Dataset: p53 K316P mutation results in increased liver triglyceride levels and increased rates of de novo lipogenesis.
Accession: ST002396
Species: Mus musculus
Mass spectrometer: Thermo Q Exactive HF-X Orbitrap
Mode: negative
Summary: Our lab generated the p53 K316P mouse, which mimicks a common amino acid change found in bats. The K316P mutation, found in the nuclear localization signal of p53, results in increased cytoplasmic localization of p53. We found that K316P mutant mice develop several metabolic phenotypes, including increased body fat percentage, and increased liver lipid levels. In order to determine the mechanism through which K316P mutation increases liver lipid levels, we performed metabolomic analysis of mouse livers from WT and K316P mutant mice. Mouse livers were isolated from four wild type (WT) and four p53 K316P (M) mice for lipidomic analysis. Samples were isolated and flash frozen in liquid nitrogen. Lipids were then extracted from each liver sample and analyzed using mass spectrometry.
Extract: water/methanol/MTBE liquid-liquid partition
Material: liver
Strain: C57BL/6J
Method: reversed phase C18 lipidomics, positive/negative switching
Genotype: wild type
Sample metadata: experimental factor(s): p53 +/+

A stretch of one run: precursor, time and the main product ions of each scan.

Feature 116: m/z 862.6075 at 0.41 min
very strong (over 50%): [60.9843]
strong (20 to 50%): [436.7026 372.7516 269.2206 213.0150 143.8913 101.1148]

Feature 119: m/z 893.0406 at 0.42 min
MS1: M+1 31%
very strong (over 50%): [555.2041 302.2440 264.8419 204.0381 169.1872 98.0006]

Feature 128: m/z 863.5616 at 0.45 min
very strong (over 50%): [213.0139 60.9852]
strong (20 to 50%): [630.5842 116.8877 110.8618]

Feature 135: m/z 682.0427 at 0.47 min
very strong (over 50%): [682.0479 453.0362]
strong (20 to 50%): [624.3719 331.1338 243.0543 220.2710 213.0152]

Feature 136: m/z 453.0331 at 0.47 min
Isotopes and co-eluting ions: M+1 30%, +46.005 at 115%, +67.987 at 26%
very strong (over 50%): [453.0343]
strong (20 to 50%): [213.0152]
medium (5 to 20%): [358.7086 302.2310 270.7672 143.0109 118.0889 76.0979]

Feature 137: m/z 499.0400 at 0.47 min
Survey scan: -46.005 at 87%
very strong (over 50%): [453.0346 60.9880]
strong (20 to 50%): [304.2796 226.2529 97.0964]

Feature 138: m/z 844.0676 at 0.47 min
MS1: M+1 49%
very strong (over 50%): [343.6524 262.1971 255.9391 60.9860 60.9830]

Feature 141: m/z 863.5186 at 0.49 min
very strong (over 50%): [213.0140 60.9874]
strong (20 to 50%): [714.9020 702.6241 595.2212 376.8468 281.7310 246.1788 219.7761 111.9862]

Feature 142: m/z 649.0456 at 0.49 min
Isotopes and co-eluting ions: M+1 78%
very strong (over 50%): [649.0434 215.0964]
strong (20 to 50%): [215.0710 60.9037]
medium (5 to 20%): [573.1136 549.7083 435.0220 393.0376 58.0106]

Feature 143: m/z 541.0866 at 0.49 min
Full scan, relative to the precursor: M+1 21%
very strong (over 50%): [497.0947 215.0739 213.0140]
strong (20 to 50%): [60.9027]
medium (5 to 20%): [78.9951 70.9755]

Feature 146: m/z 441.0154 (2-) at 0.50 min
very strong (over 50%): [441.0161]
medium (5 to 20%): [236.5662 216.6768 216.6512 177.8123 149.3536 124.4675 60.7328 59.3635]

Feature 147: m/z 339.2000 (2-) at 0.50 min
very strong (over 50%): [339.1996]
medium (5 to 20%): [318.9827 290.9831 216.6631 183.0111 146.9380]
weak (up to 5%): [341.0430 168.8408 100.7556 60.7285]

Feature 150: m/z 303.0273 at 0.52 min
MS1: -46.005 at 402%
very strong (over 50%): [257.0221 217.1436]
medium (5 to 20%): [216.9896]

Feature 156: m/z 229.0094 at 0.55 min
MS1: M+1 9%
very strong (over 50%): [229.0094]

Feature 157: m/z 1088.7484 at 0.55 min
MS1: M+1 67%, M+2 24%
very strong (over 50%): [197.1288 155.0822 143.1188]
strong (20 to 50%): [258.0620 181.9049 126.1425 119.8950]

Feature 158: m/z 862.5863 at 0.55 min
very strong (over 50%): [561.4775 294.6910 213.0135 60.9860]

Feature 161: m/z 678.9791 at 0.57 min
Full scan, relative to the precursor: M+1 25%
very strong (over 50%): [166.9917]
strong (20 to 50%): [302.2434 60.9916]
medium (5 to 20%): [678.9787 554.8539 377.6606 374.4635 175.0487 118.0623 108.1068]

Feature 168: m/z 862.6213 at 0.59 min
very strong (over 50%): [703.6421 361.8911 60.9865 60.9832]
strong (20 to 50%): [742.2775 423.9543]

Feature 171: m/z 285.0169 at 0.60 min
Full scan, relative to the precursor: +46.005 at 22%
very strong (over 50%): [257.0219]
medium (5 to 20%): [264.9905 216.9895 184.8133 108.0871 55.9440]

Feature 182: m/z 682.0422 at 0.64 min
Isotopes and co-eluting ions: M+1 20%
very strong (over 50%): [682.0428 453.0332 60.9837]
strong (20 to 50%): [222.1023 213.0116]

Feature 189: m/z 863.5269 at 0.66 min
very strong (over 50%): [213.0141]
strong (20 to 50%): [320.0512 260.9614 124.0601 104.1293]

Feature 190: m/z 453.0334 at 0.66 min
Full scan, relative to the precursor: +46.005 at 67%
very strong (over 50%): [453.0332 213.0141]
strong (20 to 50%): [143.0108]
medium (5 to 20%): [60.9873]

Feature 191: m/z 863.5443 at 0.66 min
very strong (over 50%): [213.0140]
strong (20 to 50%): [435.0227]
medium (5 to 20%): [682.0428 580.0491 387.0250 367.0179 347.0115 302.1902 193.0079]
weak (up to 5%): [214.0172]

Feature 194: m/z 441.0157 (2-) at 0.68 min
very strong (over 50%): [441.0169]
strong (20 to 50%): [215.0881]
medium (5 to 20%): [302.1912 151.1425 60.9046 54.3778]
weak (up to 5%): [370.0294 311.4839 150.1032 91.0698]

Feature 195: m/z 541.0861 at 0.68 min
very strong (over 50%): [497.0942 213.0140]
strong (20 to 50%): [60.9897 60.9864]
medium (5 to 20%): [315.2032 244.9951]

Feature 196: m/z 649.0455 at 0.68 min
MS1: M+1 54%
very strong (over 50%): [649.0477]
strong (20 to 50%): [435.0221 218.8410]
medium (5 to 20%): [254.0373]

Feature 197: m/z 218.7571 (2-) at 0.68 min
very strong (over 50%): [198.9823]
strong (20 to 50%): [193.1648 170.9868 143.3301 121.8090 68.8255 61.8137 60.6390 60.6358 55.8139]

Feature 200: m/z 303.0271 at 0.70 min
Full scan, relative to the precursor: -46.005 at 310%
very strong (over 50%): [257.0211]
strong (20 to 50%): [217.1493 217.1281 216.9887]
medium (5 to 20%): [209.9930]

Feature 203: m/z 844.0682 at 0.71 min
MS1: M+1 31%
very strong (over 50%): [60.9854]
strong (20 to 50%): [593.9244 355.0913 182.6065 153.7649 104.7501 64.7378]

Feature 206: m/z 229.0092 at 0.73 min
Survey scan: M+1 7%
very strong (over 50%): [229.0091]

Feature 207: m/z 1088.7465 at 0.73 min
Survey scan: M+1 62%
very strong (over 50%): [197.1297 155.0818]
strong (20 to 50%): [490.1604 419.8790 143.1170]

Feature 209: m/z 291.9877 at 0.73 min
very strong (over 50%): [291.9872 228.0249]
strong (20 to 50%): [214.9282]
medium (5 to 20%): [60.9413]

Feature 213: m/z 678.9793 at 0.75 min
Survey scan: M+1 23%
very strong (over 50%): [166.9921]
strong (20 to 50%): [160.9905 60.9914]
medium (5 to 20%): [291.8461 276.3155 180.0786]

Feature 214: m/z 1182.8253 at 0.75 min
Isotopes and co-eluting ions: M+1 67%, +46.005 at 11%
very strong (over 50%): [1145.8702 835.5165 776.5279 317.1441 205.0301 186.1596 171.9140 169.2139]

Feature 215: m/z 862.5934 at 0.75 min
very strong (over 50%): [798.0039 302.2377 213.0130 60.9847]
strong (20 to 50%): [208.0691]

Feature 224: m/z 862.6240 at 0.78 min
very strong (over 50%): [213.0136 60.9855]
strong (20 to 50%): [860.4125 703.4579 602.2590 510.6235 103.9992]

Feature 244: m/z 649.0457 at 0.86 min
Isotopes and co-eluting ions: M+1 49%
very strong (over 50%): [649.0496]
medium (5 to 20%): [319.7449 228.0524 221.0865 160.0606]

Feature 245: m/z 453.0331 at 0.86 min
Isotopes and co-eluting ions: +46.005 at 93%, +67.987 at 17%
very strong (over 50%): [453.0344]
strong (20 to 50%): [213.0140 143.0106]
medium (5 to 20%): [234.2211 59.0203]

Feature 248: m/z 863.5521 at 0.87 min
very strong (over 50%): [213.0147]
strong (20 to 50%): [758.0544 586.4456 524.1998]

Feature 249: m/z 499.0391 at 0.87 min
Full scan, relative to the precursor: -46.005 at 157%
very strong (over 50%): [453.0359 217.1517]
strong (20 to 50%): [135.6984 60.7043]

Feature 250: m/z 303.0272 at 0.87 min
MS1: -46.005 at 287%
very strong (over 50%): [257.0215 215.0846]
strong (20 to 50%): [60.9043]
medium (5 to 20%): [287.3460 282.9801 254.9814 188.1056 100.9066 78.8836]

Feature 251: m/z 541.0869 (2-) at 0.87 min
very strong (over 50%): [497.0963 215.6681 213.0137]
strong (20 to 50%): [215.6939 185.9097 60.8164 60.8134]
medium (5 to 20%): [353.3064 153.3136 55.2676]

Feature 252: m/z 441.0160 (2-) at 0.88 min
very strong (over 50%): [441.0161]
strong (20 to 50%): [215.6713]
medium (5 to 20%): [414.3721 217.3768 213.1038 176.5500 87.4308 60.8146 60.8115 53.1616]

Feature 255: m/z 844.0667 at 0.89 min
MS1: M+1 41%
very strong (over 50%): [302.2466 125.8997 60.9856]
strong (20 to 50%): [702.7196 206.9389 67.0231]

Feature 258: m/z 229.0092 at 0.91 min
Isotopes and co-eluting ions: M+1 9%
very strong (over 50%): [229.0092]

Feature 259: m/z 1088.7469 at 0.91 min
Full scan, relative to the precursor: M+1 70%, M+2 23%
very strong (over 50%): [197.1293]
strong (20 to 50%): [525.1147 411.6178 284.2290 200.4745 100.8358 94.8206]

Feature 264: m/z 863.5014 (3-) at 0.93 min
very strong (over 50%): [435.0229 302.2370]

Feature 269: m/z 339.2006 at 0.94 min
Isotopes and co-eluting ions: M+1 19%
very strong (over 50%): [339.2000]
medium (5 to 20%): [318.9821 183.0105 102.9484]
weak (up to 5%): [90.9429 61.9674]

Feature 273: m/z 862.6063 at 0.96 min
very strong (over 50%): [213.0133 60.9855]
strong (20 to 50%): [784.0723 486.8573 370.2368 329.2215 97.0367]

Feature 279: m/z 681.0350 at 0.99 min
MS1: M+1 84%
very strong (over 50%): [681.0352 60.9863]
strong (20 to 50%): [566.9030 560.5339 465.4124 452.0399 382.3681 202.0777 108.0176 52.9318]

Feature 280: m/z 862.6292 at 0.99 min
very strong (over 50%): [772.6328 213.0144 60.9853]
strong (20 to 50%): [824.8051 717.0125 539.3571 462.5261 180.9080 165.8818]

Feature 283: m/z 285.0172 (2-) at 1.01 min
very strong (over 50%): [257.0214]
strong (20 to 50%): [217.4218]
medium (5 to 20%): [264.9901 256.2144 244.9821 178.8565 134.8704 84.9643 60.6893 51.5960]

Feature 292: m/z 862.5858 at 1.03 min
very strong (over 50%): [302.2364 213.0156 60.9857]
strong (20 to 50%): [298.3051 292.3459 179.8886 75.9870]

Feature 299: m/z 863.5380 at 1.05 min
very strong (over 50%): [507.0232 213.0127]
strong (20 to 50%): [127.8964 76.0867]

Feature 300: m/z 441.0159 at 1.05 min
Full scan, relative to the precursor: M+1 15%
very strong (over 50%): [441.0161]
medium (5 to 20%): [408.8279 162.9773 133.9908]

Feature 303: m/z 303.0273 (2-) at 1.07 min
very strong (over 50%): [257.0219 215.5855]
strong (20 to 50%): [282.9805 60.8259]
medium (5 to 20%): [216.9888 159.0889 151.1325 110.5154 86.3601 56.3291]

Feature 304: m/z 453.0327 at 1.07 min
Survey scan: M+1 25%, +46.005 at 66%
very strong (over 50%): [453.0346 213.0141]
strong (20 to 50%): [143.0105]
medium (5 to 20%): [451.4784 414.6775 129.9025]

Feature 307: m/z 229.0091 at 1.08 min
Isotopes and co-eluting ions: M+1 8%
very strong (over 50%): [229.0090]

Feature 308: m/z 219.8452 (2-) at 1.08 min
very strong (over 50%): [219.8451]
medium (5 to 20%): [160.8414]
weak (up to 5%): [202.8869 201.8786 201.8341 184.8762 166.8655 162.8386 161.8568 129.8663]

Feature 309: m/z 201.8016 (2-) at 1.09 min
very strong (over 50%): [201.8016 164.8353]
strong (20 to 50%): [166.8324]

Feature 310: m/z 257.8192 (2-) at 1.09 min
very strong (over 50%): [221.8419]
strong (20 to 50%): [219.8451]
weak (up to 5%): [257.8185 217.9615 213.0139]

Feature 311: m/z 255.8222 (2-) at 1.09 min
very strong (over 50%): [219.8452]
weak (up to 5%): [217.9582]

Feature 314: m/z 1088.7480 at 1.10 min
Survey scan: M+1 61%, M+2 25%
very strong (over 50%): [197.1291 155.0818 143.1182]
strong (20 to 50%): [1061.8721 843.5278 256.2024 186.1257]

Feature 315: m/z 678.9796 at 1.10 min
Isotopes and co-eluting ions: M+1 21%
very strong (over 50%): [215.2027 166.9919]
medium (5 to 20%): [419.0294 314.9878 311.2653 300.8376 113.9834]

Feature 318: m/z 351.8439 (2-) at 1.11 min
very strong (over 50%): [257.8570 163.8694]
strong (20 to 50%): [112.9846]
medium (5 to 20%): [351.8439 238.8584 222.8878 144.8710 68.9947]
weak (up to 5%): [316.8733 216.5114]

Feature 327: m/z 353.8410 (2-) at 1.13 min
very strong (over 50%): [259.8536 165.8662]
strong (20 to 50%): [112.9845 96.9590]
medium (5 to 20%): [353.8407 240.8551 217.7630 217.7387 146.8674 68.9944]

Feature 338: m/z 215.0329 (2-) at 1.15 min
very strong (over 50%): [217.1244 96.9592]
strong (20 to 50%): [232.1374 213.1923 194.9870 194.4368 170.1196 166.9924 89.0234 60.7024]

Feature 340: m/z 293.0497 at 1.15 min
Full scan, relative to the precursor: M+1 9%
very strong (over 50%): [112.9847 96.9591]
strong (20 to 50%): [68.9947]
medium (5 to 20%): [218.1035 124.0066]
weak (up to 5%): [229.0301 193.1592 157.0125]

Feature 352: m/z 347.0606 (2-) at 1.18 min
very strong (over 50%): [112.9848]
strong (20 to 50%): [302.1914 68.9947]
medium (5 to 20%): [326.9973 287.7333 216.5724 216.5441 163.1838 60.9895 60.9864]

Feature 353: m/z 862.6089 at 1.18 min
very strong (over 50%): [218.9392 213.0142]
strong (20 to 50%): [795.4270 82.9138]

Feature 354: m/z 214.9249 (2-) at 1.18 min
very strong (over 50%): [218.9248 197.1178 194.9868 153.1278 96.9591 89.0233]
strong (20 to 50%): [166.9920 154.1316 60.6352 59.0125]

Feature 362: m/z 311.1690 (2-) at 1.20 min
very strong (over 50%): [311.1692]
medium (5 to 20%): [216.6600 183.0114]
weak (up to 5%): [290.9859 228.4762 221.4112 184.0196 60.7306 53.9320]

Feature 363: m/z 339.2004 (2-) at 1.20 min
very strong (over 50%): [339.2001]
medium (5 to 20%): [216.3563 216.3307 183.0116 60.7522]
weak (up to 5%): [351.3394 162.1186 87.9015 52.0279 51.4215]

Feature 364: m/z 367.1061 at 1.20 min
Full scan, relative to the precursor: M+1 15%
very strong (over 50%): [367.1055 113.0234]
strong (20 to 50%): [307.0842 247.0634 187.0413 157.0303 145.0307 85.0092]
medium (5 to 20%): [277.0751 71.0128]

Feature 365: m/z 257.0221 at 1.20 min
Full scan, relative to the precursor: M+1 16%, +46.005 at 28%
very strong (over 50%): [257.0240 214.8193 213.0145 145.0609]
strong (20 to 50%): [89.0231 60.9793]
medium (5 to 20%): [236.9781 216.9907 127.0501 95.8584]

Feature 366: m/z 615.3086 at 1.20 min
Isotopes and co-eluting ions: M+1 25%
very strong (over 50%): [306.0767 214.8317 214.8048 143.0454]
strong (20 to 50%): [302.1942 272.0884 254.0796 128.0342 91.0992 60.9773]

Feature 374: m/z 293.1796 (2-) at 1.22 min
very strong (over 50%): [293.1794 96.9590]
medium (5 to 20%): [112.9844 68.9945]
weak (up to 5%): [302.2347 229.0276 193.1592 178.8561 156.9980 60.9890]

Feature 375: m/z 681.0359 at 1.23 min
very strong (over 50%): [216.0058]
strong (20 to 50%): [681.0363 589.8706 260.9973 101.0403]
medium (5 to 20%): [520.8511 291.8839 190.8105]

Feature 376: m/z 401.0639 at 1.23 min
very strong (over 50%): [341.0449 257.0221 215.9864]
strong (20 to 50%): [401.0645 346.9427 243.1351 216.0118 213.0152 71.0127 55.9578]

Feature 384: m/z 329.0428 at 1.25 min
very strong (over 50%): [115.0198]
medium (5 to 20%): [329.0443 216.7805]
weak (up to 5%): [288.9911 268.9840 213.0144 171.1017]

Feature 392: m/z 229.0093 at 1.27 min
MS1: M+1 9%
very strong (over 50%): [229.0091]

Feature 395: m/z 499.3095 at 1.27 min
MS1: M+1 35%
very strong (over 50%): [453.0331 215.9678]
strong (20 to 50%): [187.0969 125.0960]
medium (5 to 20%): [407.2982 52.9480]

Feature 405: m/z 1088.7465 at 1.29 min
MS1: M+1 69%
very strong (over 50%): [463.8328 256.2012 197.1291 186.1251 155.0818 143.1180]
strong (20 to 50%): [90.0510 89.0228 86.9031]

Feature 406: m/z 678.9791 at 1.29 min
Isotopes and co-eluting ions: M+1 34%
very strong (over 50%): [215.0874 166.9919]
strong (20 to 50%): [302.2338 60.9040]
medium (5 to 20%): [653.2117 252.2154 122.0050 59.9799]

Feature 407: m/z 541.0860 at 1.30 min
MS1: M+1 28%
very strong (over 50%): [497.0944 215.0709 213.0134]
strong (20 to 50%): [215.0959 60.9039 60.9008]
medium (5 to 20%): [264.0763 201.8101 69.8859 59.9055]

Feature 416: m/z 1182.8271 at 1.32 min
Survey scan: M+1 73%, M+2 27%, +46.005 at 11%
very strong (over 50%): [487.2503 129.5765 106.4884 103.8335]

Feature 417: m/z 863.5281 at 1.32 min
very strong (over 50%): [619.8067 213.0143 60.9844]
strong (20 to 50%): [548.2691 251.7387 81.0362]

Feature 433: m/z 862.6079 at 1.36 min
very strong (over 50%): [302.2378 213.0136 60.9849]
strong (20 to 50%): [592.6213 551.9291 66.0325]

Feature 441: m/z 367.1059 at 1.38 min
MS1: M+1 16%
very strong (over 50%): [367.1057 113.0234]
strong (20 to 50%): [307.0837 247.0638 187.0414 157.0306 85.0091 71.0127]
medium (5 to 20%): [217.0502 127.0197]

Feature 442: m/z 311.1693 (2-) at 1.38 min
very strong (over 50%): [311.1688]
medium (5 to 20%): [293.2116 290.9873 217.0322 183.0112]
weak (up to 5%): [273.8816 210.2026 198.8037 184.0184 60.7096]

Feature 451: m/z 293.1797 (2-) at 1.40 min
very strong (over 50%): [293.1794]
strong (20 to 50%): [96.9590]
weak (up to 5%): [272.9954 252.9900 242.9858 229.0280 214.8415 214.8150 193.1593 60.9800]

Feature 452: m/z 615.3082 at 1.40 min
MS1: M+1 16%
very strong (over 50%): [217.1683 217.1442 143.0458]
strong (20 to 50%): [552.6679 302.1942 163.0412 128.0341]

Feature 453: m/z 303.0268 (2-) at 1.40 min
very strong (over 50%): [257.0211 217.1441]
medium (5 to 20%): [286.1816 282.9770 262.9936 216.9891 195.3605 108.0286 68.6325 62.1858]

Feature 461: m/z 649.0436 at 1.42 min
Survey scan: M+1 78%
very strong (over 50%): [649.0434]
strong (20 to 50%): [60.9876]
medium (5 to 20%): [435.0208 357.8509 168.1253 134.9957 70.9760]

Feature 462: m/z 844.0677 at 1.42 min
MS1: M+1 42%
very strong (over 50%): [428.3421 427.6543 226.2093 181.1362 100.9275 60.9860 60.9829]

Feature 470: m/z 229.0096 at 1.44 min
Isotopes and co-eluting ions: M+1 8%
very strong (over 50%): [229.0095]

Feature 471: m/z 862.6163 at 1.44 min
very strong (over 50%): [376.7531 213.0133 60.9872]
strong (20 to 50%): [239.8956]

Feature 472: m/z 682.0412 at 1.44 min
very strong (over 50%): [214.9406]
strong (20 to 50%): [453.0335 60.9430]
medium (5 to 20%): [682.0470 399.1144 358.7189 302.1884 214.8596 213.0147 143.0105]

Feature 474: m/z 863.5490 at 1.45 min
very strong (over 50%): [302.2344 213.0152 60.9855]
strong (20 to 50%): [89.0338 82.1162]

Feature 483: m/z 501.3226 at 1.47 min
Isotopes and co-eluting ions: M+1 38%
very strong (over 50%): [501.3218]
medium (5 to 20%): [355.2043 302.1955 294.0411 224.1246 110.1199 87.0437 77.9423 75.9053]
